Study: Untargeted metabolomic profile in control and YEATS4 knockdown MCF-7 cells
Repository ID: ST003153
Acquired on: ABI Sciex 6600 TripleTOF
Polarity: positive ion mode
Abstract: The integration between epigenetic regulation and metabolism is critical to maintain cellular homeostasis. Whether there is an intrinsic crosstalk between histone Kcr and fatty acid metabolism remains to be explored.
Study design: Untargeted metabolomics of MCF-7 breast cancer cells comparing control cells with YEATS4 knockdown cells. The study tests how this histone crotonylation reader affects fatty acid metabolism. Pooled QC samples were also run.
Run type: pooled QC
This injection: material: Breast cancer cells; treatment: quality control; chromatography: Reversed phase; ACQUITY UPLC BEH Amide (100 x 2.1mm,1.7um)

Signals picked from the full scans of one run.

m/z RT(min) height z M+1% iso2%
691.710 5.05 2.0e3 - - -
593.731 5.05 1.9e3 - - -
688.741 5.05 1.9e3 - - -
1106.590 5.05 1.9e3 - - -
683.907 5.05 1.8e3 - - -
1164.624 5.05 1.8e3 - - -
939.641 5.05 1.7e3 - - -
791.676 5.05 1.6e3 - - -
376.945 5.05 1.6e3 - - -
887.676 5.05 1.6e3 - - -
888.672 5.05 1.6e3 - - -
412.781 5.06 1.6e4 1 7 -
428.812 5.06 1.4e4 - - -
572.776 5.06 1.2e4 - - -
486.856 5.06 1.2e4 - - -
584.837 5.06 1.1e4 - - -
392.922 5.06 1.1e4 1 11 28
670.760 5.06 1.1e4 - - -
608.742 5.06 1.0e4 1 28 75
194.911 5.06 1.0e4 - - -
766.754 5.06 9.4e3 - - -
526.794 5.06 9.1e3 - - -
474.800 5.06 9.1e3 - - -
768.738 5.06 8.5e3 1 21 -
510.761 5.06 8.5e3 1 14 -
806.693 5.06 7.6e3 - - -
764.770 5.06 7.3e3 1 24 -
672.740 5.06 6.9e3 - - -
708.717 5.06 6.9e3 - - -
706.724 5.06 6.1e3 1 31 -
710.697 5.06 5.6e3 - - -
488.854 5.06 5.6e3 - - -
586.835 5.06 5.4e3 - - -
624.773 5.06 5.3e3 - - -
238.921 5.06 4.9e3 - - -
906.657 5.06 4.9e3 - - -
336.904 5.06 4.7e3 - - -
630.817 5.06 4.6e3 1 22 -
964.700 5.06 4.5e3 - - -
962.720 5.06 4.3e3 - - -
